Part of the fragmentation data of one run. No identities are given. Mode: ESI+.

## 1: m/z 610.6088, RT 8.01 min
593.518 = 107; 592.574 = 63; 575.502 = 999; 355.073 = 32; 339.291 = 474; 337.277 = 70
313.273 = 88; 311.257 = 456

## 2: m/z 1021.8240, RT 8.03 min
1021.814 = 343; 1004.863 = 30; 1004.789 = 746; 987.782 = 37; 924.839 = 914; 907.812 = 999
889.807 = 102; 871.792 = 183; 769.742 = 95; 751.735 = 157; 121.065 = 129

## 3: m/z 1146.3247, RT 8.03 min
1146.330 = 999; 1142.674 = 6; 1111.286 = 120; 1095.260 = 12; 889.242 = 14; 873.196 = 8
651.142 = 6; 577.118 = 14; 519.135 = 21; 503.111 = 32; 445.119 = 75; 429.090 = 105
415.035 = 6; 371.099 = 113; 355.070 = 108; 341.021 = 32; 297.081 = 9; 281.049 = 30
266.997 = 9; 223.063 = 5; 221.086 = 7

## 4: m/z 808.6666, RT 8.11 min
808.664 = 999; 806.086 = 9; 791.654 = 24; 790.673 = 11; 773.662 = 70; 750.696 = 9
750.639 = 11; 749.512 = 91; 667.609 = 35; 646.620 = 31; 644.546 = 15; 630.619 = 10
628.605 = 216; 625.520 = 61; 623.509 = 15; 603.546 = 10; 603.522 = 14; 547.467 = 27
519.436 = 15; 518.421 = 15; 262.257 = 41; 184.073 = 79

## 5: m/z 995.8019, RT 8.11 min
995.797 = 697; 978.777 = 999; 961.739 = 30; 943.730 = 21; 898.823 = 710; 896.811 = 141
881.797 = 940; 879.804 = 49; 879.772 = 87; 863.775 = 141; 861.771 = 25; 845.762 = 80
745.749 = 33; 744.729 = 24; 743.727 = 39; 727.744 = 29; 727.720 = 30; 726.721 = 58
725.715 = 77; 138.062 = 26; 137.060 = 116; 121.065 = 35

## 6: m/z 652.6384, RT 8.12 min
652.633 = 999; 650.565 = 7; 635.601 = 7; 635.523 = 77; 594.582 = 10; 576.570 = 38
575.500 = 266; 547.470 = 30; 437.360 = 7; 409.332 = 33; 381.300 = 287; 379.284 = 184
355.284 = 107; 353.269 = 245; 311.296 = 16; 297.279 = 12; 265.252 = 11; 263.237 = 15
245.228 = 6; 237.223 = 8; 208.207 = 9; 59.062 = 136

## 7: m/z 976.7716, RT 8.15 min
976.763 = 999; 959.784 = 10; 959.754 = 17; 959.716 = 20; 941.741 = 11; 941.702 = 14
911.490 = 14; 896.812 = 312; 879.782 = 497; 861.771 = 139; 843.759 = 41; 743.739 = 13
725.717 = 66; 698.586 = 14; 698.565 = 10; 549.495 = 41; 137.060 = 104

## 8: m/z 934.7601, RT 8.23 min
917.727 = 131; 899.723 = 37; 854.799 = 442; 837.773 = 999; 819.761 = 142; 817.656 = 25
816.643 = 20; 801.792 = 20; 801.751 = 56; 760.589 = 42; 709.573 = 22; 699.721 = 24
699.694 = 70; 121.064 = 242

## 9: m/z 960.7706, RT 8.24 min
960.771 = 999; 943.749 = 56; 900.640 = 11; 884.691 = 11; 880.813 = 184; 863.791 = 408
845.771 = 76; 827.781 = 10; 725.719 = 33; 694.458 = 9; 665.464 = 22; 121.065 = 70

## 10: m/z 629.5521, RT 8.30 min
629.551 = 999; 612.372 = 21; 611.540 = 21; 552.511 = 121; 524.500 = 11; 524.472 = 48
523.464 = 11; 500.239 = 19; 496.437 = 26; 468.416 = 34; 440.391 = 10; 439.388 = 13
412.352 = 49; 411.344 = 17; 384.318 = 78; 383.313 = 52; 356.287 = 266; 355.284 = 204
310.289 = 11; 309.277 = 10; 285.217 = 15; 187.149 = 10

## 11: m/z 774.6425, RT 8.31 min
774.636 = 999; 633.585 = 169; 519.440 = 6; 517.427 = 12; 184.073 = 114

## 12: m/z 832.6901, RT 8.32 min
832.691 = 999; 826.597 = 9; 815.680 = 14; 815.636 = 8; 814.671 = 15; 797.670 = 95
774.639 = 37; 772.602 = 18; 772.550 = 69; 772.513 = 11; 647.494 = 16; 601.543 = 8
589.480 = 138; 573.488 = 7; 571.488 = 21; 571.463 = 10; 561.453 = 114; 543.453 = 10
535.431 = 7; 533.420 = 8; 519.447 = 119; 184.073 = 28

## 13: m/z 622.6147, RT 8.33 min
620.651 = 35; 620.628 = 42; 605.551 = 427; 605.507 = 21; 604.602 = 999; 587.546 = 436
587.505 = 34; 586.588 = 74; 581.501 = 20; 539.268 = 58; 340.373 = 31; 339.291 = 23
337.274 = 227; 335.258 = 235; 327.072 = 35; 300.287 = 39; 282.283 = 124; 264.275 = 36
261.217 = 84; 243.213 = 33

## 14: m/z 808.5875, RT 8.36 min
808.585 = 999; 791.690 = 24; 791.657 = 14; 773.662 = 193; 755.644 = 13; 749.551 = 11
749.504 = 53; 667.598 = 21; 625.531 = 20; 625.499 = 19; 603.540 = 14; 573.492 = 18
549.475 = 81; 548.471 = 59; 547.474 = 93; 545.447 = 14; 521.451 = 15; 519.440 = 74
517.430 = 11; 491.400 = 13; 311.253 = 12; 184.073 = 25

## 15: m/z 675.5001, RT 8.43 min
675.507 = 999; 658.551 = 9; 657.648 = 7; 640.629 = 6; 397.273 = 5; 311.292 = 15
285.170 = 6

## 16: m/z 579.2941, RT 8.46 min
579.293 = 208; 301.140 = 999

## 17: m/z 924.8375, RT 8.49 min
907.813 = 226; 889.801 = 49; 646.545 = 999; 645.542 = 389; 534.524 = 147; 302.142 = 65
301.142 = 152; 137.058 = 61

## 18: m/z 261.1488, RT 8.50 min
159.032 = 227; 158.996 = 999; 140.002 = 427; 99.980 = 316; 98.984 = 179; 98.980 = 903
98.972 = 577

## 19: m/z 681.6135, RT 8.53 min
664.459 = 999; 608.394 = 277; 607.395 = 33; 604.539 = 271; 576.505 = 98; 552.332 = 160
551.328 = 41; 496.269 = 106; 495.268 = 53; 466.399 = 48; 438.366 = 67; 437.362 = 31
410.334 = 26; 408.318 = 35; 407.315 = 26; 384.319 = 101; 383.318 = 89; 382.302 = 293
381.301 = 243; 380.287 = 119; 379.284 = 96; 59.062 = 46

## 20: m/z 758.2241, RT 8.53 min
758.222 = 999; 755.816 = 6; 741.196 = 8; 503.107 = 171; 475.005 = 7; 429.089 = 111
415.038 = 66; 369.122 = 6; 355.071 = 67; 341.018 = 88; 326.965 = 16; 295.102 = 10
281.051 = 196; 267.000 = 9; 221.084 = 44; 207.033 = 16; 184.073 = 35; 147.064 = 22

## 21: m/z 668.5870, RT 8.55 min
651.631 = 27; 651.593 = 107; 633.575 = 999; 591.533 = 145; 563.503 = 71; 451.380 = 36
397.342 = 48; 381.301 = 206; 371.345 = 125; 370.340 = 200; 369.334 = 166; 369.304 = 171
368.321 = 38; 367.320 = 34; 340.294 = 63; 339.288 = 138; 338.277 = 141; 337.276 = 68
312.299 = 44; 312.260 = 32; 311.298 = 36; 311.262 = 33

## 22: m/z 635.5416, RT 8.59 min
635.537 = 999; 618.552 = 46; 618.456 = 10; 618.416 = 12; 617.599 = 24; 427.338 = 14
381.387 = 11; 381.314 = 478; 353.308 = 15; 187.111 = 20; 175.105 = 11; 173.096 = 195

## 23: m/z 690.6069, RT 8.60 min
690.609 = 879; 673.636 = 28; 673.585 = 136; 673.480 = 29; 672.553 = 22; 671.573 = 22
655.575 = 98; 655.550 = 49; 575.522 = 74; 575.503 = 197; 549.487 = 999; 547.483 = 44
531.534 = 26; 413.265 = 36; 399.321 = 27; 380.302 = 29; 369.337 = 369; 361.267 = 61
287.239 = 95; 269.222 = 37; 203.183 = 31

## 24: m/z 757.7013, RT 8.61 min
757.705 = 999; 740.614 = 13; 740.583 = 20; 722.626 = 13; 616.611 = 233; 615.612 = 20
520.447 = 16; 518.426 = 46; 517.427 = 13; 516.415 = 81; 515.423 = 11; 515.408 = 21
514.399 = 27; 503.108 = 31; 492.422 = 20; 486.367 = 22; 429.084 = 20; 415.028 = 12
341.014 = 20; 311.258 = 17; 281.053 = 40; 184.071 = 96

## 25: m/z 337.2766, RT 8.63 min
337.274 = 818; 163.151 = 20; 123.115 = 22; 95.085 = 41; 81.070 = 24; 69.070 = 20
59.062 = 999

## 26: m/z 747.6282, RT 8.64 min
747.623 = 999; 745.233 = 6; 730.644 = 244; 729.631 = 6; 646.609 = 5; 606.554 = 179
605.560 = 7; 548.492 = 6; 548.464 = 8; 520.440 = 6; 476.330 = 7; 394.262 = 14
393.264 = 6; 393.250 = 5; 376.257 = 14; 375.254 = 9; 184.073 = 14; 59.063 = 52

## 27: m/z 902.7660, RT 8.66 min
902.759 = 999; 885.728 = 98; 867.710 = 60; 631.496 = 299; 629.482 = 28; 605.468 = 12
603.528 = 29; 603.461 = 292; 575.504 = 196; 549.490 = 27; 293.213 = 67; 88.113 = 17
59.062 = 9

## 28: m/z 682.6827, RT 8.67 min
682.679 = 559; 665.657 = 24; 665.628 = 24; 665.555 = 34; 665.458 = 999; 609.398 = 251
608.387 = 37; 553.359 = 44; 553.336 = 130; 552.338 = 38; 552.315 = 40; 497.271 = 79
496.269 = 46; 495.267 = 43; 493.423 = 37; 465.390 = 60; 441.212 = 42; 440.209 = 27
439.372 = 32; 411.344 = 49; 381.285 = 24; 59.062 = 46

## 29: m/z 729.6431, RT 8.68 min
729.639 = 999; 727.305 = 6; 664.419 = 6; 588.555 = 15; 588.531 = 8; 403.279 = 7
394.326 = 7; 393.266 = 105; 375.251 = 149; 357.243 = 34; 293.173 = 6; 184.072 = 17

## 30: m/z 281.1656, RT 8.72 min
281.168 = 279; 207.091 = 180; 206.091 = 56; 205.081 = 42; 151.027 = 999; 150.025 = 794
149.023 = 546; 122.029 = 70; 121.029 = 48

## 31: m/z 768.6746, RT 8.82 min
768.664 = 999; 766.231 = 10; 750.594 = 25; 733.698 = 11; 733.614 = 8; 725.540 = 26
686.432 = 16; 638.590 = 12; 638.562 = 19; 627.542 = 69; 627.512 = 9; 605.552 = 12
593.560 = 9; 579.535 = 159; 549.501 = 16; 549.479 = 41; 497.422 = 9; 497.362 = 11
495.401 = 160; 467.376 = 189; 341.301 = 8; 88.111 = 10

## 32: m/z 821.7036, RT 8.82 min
804.781 = 182; 804.701 = 233; 804.636 = 179; 786.673 = 131; 763.610 = 109; 763.580 = 93
761.492 = 177; 744.636 = 105; 744.607 = 128; 576.485 = 163; 552.505 = 244; 550.491 = 999
550.455 = 198; 549.494 = 548; 549.448 = 182; 548.493 = 144; 548.464 = 792; 547.449 = 366
534.441 = 114; 522.432 = 124; 521.460 = 118; 184.074 = 172

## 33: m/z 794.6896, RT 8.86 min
794.688 = 999; 777.646 = 23; 653.542 = 12; 605.552 = 146; 575.509 = 38; 575.487 = 13
549.495 = 24; 547.472 = 110; 535.483 = 10; 523.476 = 9; 523.437 = 29; 521.447 = 43
521.409 = 13; 519.434 = 23; 505.429 = 19; 495.406 = 105; 493.390 = 164; 465.364 = 27
353.271 = 10; 339.284 = 10; 311.257 = 25; 132.140 = 25

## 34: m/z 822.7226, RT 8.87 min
822.722 = 999; 805.711 = 17; 805.688 = 67; 804.701 = 15; 787.716 = 22; 787.673 = 93
603.554 = 19; 603.525 = 28; 577.514 = 28; 576.498 = 25; 575.506 = 231; 563.498 = 25
551.499 = 73; 550.495 = 56; 549.491 = 169; 548.474 = 23; 547.475 = 48; 533.449 = 29
531.449 = 43; 505.437 = 21; 505.412 = 18; 311.252 = 15

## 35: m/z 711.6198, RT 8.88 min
711.623 = 999; 694.613 = 10; 606.547 = 19; 592.581 = 10; 549.480 = 11; 521.449 = 10
496.430 = 31; 495.439 = 32; 494.422 = 53; 493.418 = 60; 492.413 = 33; 468.404 = 154
467.403 = 205; 466.399 = 112; 465.407 = 21; 465.385 = 18; 440.373 = 18; 439.375 = 33
412.343 = 16; 411.339 = 18; 411.308 = 11; 410.341 = 11

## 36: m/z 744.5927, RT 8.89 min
727.663 = 21; 727.570 = 118; 726.682 = 76; 709.530 = 21; 603.537 = 999; 311.294 = 54
197.081 = 92; 184.074 = 28

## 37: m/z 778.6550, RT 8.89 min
778.663 = 999; 761.639 = 38; 743.626 = 113; 725.720 = 17; 547.470 = 54; 535.433 = 32
521.457 = 661; 519.441 = 366; 507.405 = 26; 493.427 = 40; 473.330 = 18; 311.259 = 14
221.047 = 14; 88.112 = 40

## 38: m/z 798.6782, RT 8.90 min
798.676 = 999; 781.663 = 38; 781.621 = 11; 781.591 = 15; 763.638 = 16; 721.627 = 263
703.618 = 101; 595.514 = 18; 575.496 = 13; 525.413 = 15; 499.348 = 8; 391.287 = 95
279.156 = 11; 257.224 = 11; 187.144 = 11; 184.071 = 8; 175.149 = 12; 163.146 = 9
161.132 = 9; 149.132 = 12; 149.025 = 18; 121.102 = 8

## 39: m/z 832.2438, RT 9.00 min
832.243 = 999; 815.679 = 14; 815.218 = 10; 691.650 = 12; 690.649 = 11; 601.522 = 7
577.126 = 19; 575.503 = 26; 561.457 = 12; 547.474 = 24; 519.444 = 8; 503.108 = 42
429.089 = 35; 415.038 = 27; 355.070 = 210; 341.018 = 25; 295.104 = 7; 281.050 = 63
266.998 = 8; 221.083 = 35; 207.031 = 7; 147.065 = 7

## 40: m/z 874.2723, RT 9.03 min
874.268 = 999; 857.785 = 31; 856.754 = 42; 816.666 = 41; 816.636 = 43; 618.498 = 23
603.534 = 209; 603.430 = 13; 602.527 = 50; 602.498 = 23; 601.570 = 16; 601.514 = 94
589.493 = 13; 577.521 = 79; 576.515 = 24; 575.502 = 477; 574.484 = 64; 573.497 = 42
549.474 = 14; 184.073 = 20; 88.114 = 20; 59.061 = 55

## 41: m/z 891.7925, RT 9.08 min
874.759 = 441; 856.748 = 999; 838.741 = 66; 620.529 = 178; 619.521 = 118; 618.513 = 103
617.519 = 33; 604.543 = 67; 603.531 = 43; 602.524 = 465; 601.518 = 218; 600.505 = 50
592.496 = 161; 591.494 = 158; 590.491 = 90; 578.512 = 132; 577.509 = 196; 576.507 = 649
575.505 = 291; 574.487 = 541; 573.487 = 245; 339.292 = 35

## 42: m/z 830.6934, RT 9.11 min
830.700 = 999; 813.659 = 53; 812.724 = 7; 795.651 = 16; 689.646 = 35; 575.503 = 95
574.489 = 7; 573.488 = 267; 571.476 = 9; 559.435 = 38; 547.472 = 308; 545.460 = 21
541.422 = 8; 519.441 = 28; 311.258 = 28; 88.112 = 85

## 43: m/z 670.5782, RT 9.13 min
670.579 = 874; 653.555 = 60; 399.327 = 44; 381.315 = 208; 365.321 = 999; 363.306 = 31
353.324 = 21; 159.116 = 23; 157.101 = 32

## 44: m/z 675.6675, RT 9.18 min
675.665 = 131; 658.638 = 34; 640.628 = 999; 360.352 = 359

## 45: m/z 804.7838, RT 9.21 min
787.755 = 87; 787.645 = 39; 769.743 = 48; 769.637 = 88; 751.732 = 190; 549.486 = 75
547.472 = 999; 533.418 = 28; 519.441 = 21

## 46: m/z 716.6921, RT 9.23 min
716.694 = 999; 714.375 = 18; 699.622 = 11; 699.586 = 27; 680.637 = 16; 601.527 = 12
575.504 = 489; 573.683 = 10; 59.063 = 185

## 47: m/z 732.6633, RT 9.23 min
732.665 = 829; 715.678 = 23; 715.637 = 106; 696.584 = 27; 591.568 = 382; 185.075 = 38
184.073 = 999; 163.147 = 26; 149.132 = 33

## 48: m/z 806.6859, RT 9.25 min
806.689 = 642; 789.660 = 45; 575.503 = 23; 549.487 = 999; 547.472 = 341; 535.436 = 52
533.421 = 41; 521.456 = 42; 519.438 = 25

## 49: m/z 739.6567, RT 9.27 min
739.656 = 999; 737.290 = 8; 722.628 = 13; 550.480 = 8; 524.462 = 21; 523.464 = 22
522.449 = 122; 521.447 = 99; 520.446 = 52; 519.456 = 7; 496.435 = 290; 495.432 = 346
494.429 = 208; 493.422 = 52; 492.407 = 12; 468.404 = 63; 467.402 = 89; 466.394 = 52
465.391 = 17; 312.266 = 13; 311.257 = 8; 258.211 = 9

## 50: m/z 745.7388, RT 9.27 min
745.743 = 908; 743.242 = 28; 727.723 = 161; 727.634 = 54; 727.596 = 33; 710.714 = 31
709.722 = 210; 691.715 = 49; 604.540 = 984; 603.537 = 43; 547.479 = 108; 545.458 = 119
521.454 = 32; 519.442 = 999; 517.444 = 28; 491.407 = 367; 445.397 = 30; 417.368 = 33
283.228 = 37; 184.072 = 49; 88.114 = 183; 88.074 = 34

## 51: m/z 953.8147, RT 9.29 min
936.783 = 81; 919.732 = 43; 918.747 = 31; 839.797 = 21; 767.616 = 57; 682.544 = 24
675.661 = 268; 658.633 = 39; 640.628 = 999; 576.498 = 39; 360.357 = 68; 279.160 = 297
205.086 = 80; 149.025 = 57

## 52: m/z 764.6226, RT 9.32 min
762.231 = 25; 747.642 = 73; 549.480 = 239; 548.477 = 167; 547.469 = 82; 546.461 = 28
523.464 = 28; 522.458 = 24; 521.448 = 999; 520.445 = 923; 519.442 = 357; 493.417 = 381
492.414 = 373; 491.410 = 131; 466.395 = 20; 313.263 = 29; 312.262 = 66; 311.258 = 57
284.230 = 38; 283.227 = 37; 209.189 = 24

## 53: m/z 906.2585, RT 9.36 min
906.263 = 999; 889.221 = 7; 871.771 = 5; 617.538 = 5; 575.507 = 7; 547.476 = 15
503.108 = 15; 489.052 = 5; 429.090 = 172; 415.043 = 10; 400.982 = 7; 369.124 = 6
355.069 = 117; 341.019 = 43; 295.101 = 13; 281.050 = 32; 266.997 = 7; 221.085 = 29
207.033 = 9

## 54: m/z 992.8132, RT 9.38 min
992.828 = 999; 975.846 = 24; 975.775 = 106; 975.736 = 22; 974.840 = 270; 957.850 = 11
957.786 = 19; 939.842 = 11; 932.602 = 9; 912.849 = 8; 894.709 = 15; 825.798 = 8
757.755 = 14; 703.656 = 7; 703.624 = 25; 575.523 = 17; 548.543 = 23; 547.492 = 24
547.460 = 18; 530.542 = 10; 208.204 = 10; 197.079 = 32

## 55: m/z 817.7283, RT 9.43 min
800.683 = 619; 782.669 = 43; 576.503 = 69; 575.498 = 70; 574.486 = 205; 573.482 = 163
572.480 = 62; 550.482 = 25; 549.479 = 39; 548.476 = 551; 547.469 = 315; 546.459 = 999
545.455 = 588; 544.442 = 70; 522.451 = 58; 521.445 = 80; 520.444 = 110; 519.436 = 68
518.431 = 20; 312.261 = 25; 311.257 = 25; 184.074 = 24

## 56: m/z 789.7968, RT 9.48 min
772.653 = 122; 576.504 = 38; 574.490 = 35; 550.491 = 139; 549.486 = 65; 548.473 = 999
547.470 = 554; 546.458 = 566; 545.455 = 266; 520.443 = 47; 518.427 = 403; 517.424 = 220
516.411 = 41; 492.411 = 52; 490.396 = 89; 489.392 = 53; 340.292 = 51; 339.288 = 67
312.261 = 49; 311.257 = 75; 207.173 = 32; 189.163 = 36

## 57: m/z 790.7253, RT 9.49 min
773.771 = 176; 773.658 = 175; 755.761 = 94; 737.750 = 86; 551.491 = 80; 550.486 = 68
549.478 = 738; 548.474 = 524; 547.468 = 999; 546.458 = 250; 545.451 = 118; 521.452 = 94
519.438 = 977; 518.427 = 191; 517.423 = 155; 493.418 = 44; 491.400 = 63; 490.394 = 50
340.292 = 39; 339.286 = 39; 312.260 = 33; 311.256 = 44

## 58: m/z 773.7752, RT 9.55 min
773.768 = 198; 756.769 = 22; 755.761 = 130; 755.656 = 123; 737.763 = 170; 573.495 = 78
547.472 = 704; 519.442 = 999; 445.406 = 23; 311.257 = 62; 237.223 = 38; 184.075 = 24

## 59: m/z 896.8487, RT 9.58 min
896.855 = 999; 893.993 = 8; 879.801 = 10; 879.727 = 8; 878.843 = 130; 861.774 = 16
795.648 = 136; 632.609 = 132; 615.586 = 20; 614.597 = 278; 605.540 = 14; 604.533 = 14
579.526 = 16; 578.527 = 13; 577.517 = 15; 575.513 = 8; 549.483 = 12; 308.294 = 31
307.309 = 10

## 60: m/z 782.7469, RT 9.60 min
765.735 = 245; 765.708 = 123; 764.789 = 111; 747.608 = 96; 723.493 = 187; 641.591 = 83
599.526 = 86; 599.502 = 98; 579.545 = 84; 577.537 = 126; 556.552 = 198; 551.492 = 233
549.464 = 129; 528.515 = 999; 510.453 = 108; 509.451 = 164; 500.484 = 627; 399.394 = 90
364.363 = 86; 206.191 = 917; 184.072 = 695; 88.114 = 133

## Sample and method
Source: Aedes albopictus
Run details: treatment: long day photoperiod (16h light:8h dark), non-diapause; material: eggs; method: QTOF positive mode; time: 11 days post-oviposition
Dataset: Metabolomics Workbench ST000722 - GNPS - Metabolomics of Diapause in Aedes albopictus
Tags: Metabolomics Workbench, ST000722, MS analysis
Repository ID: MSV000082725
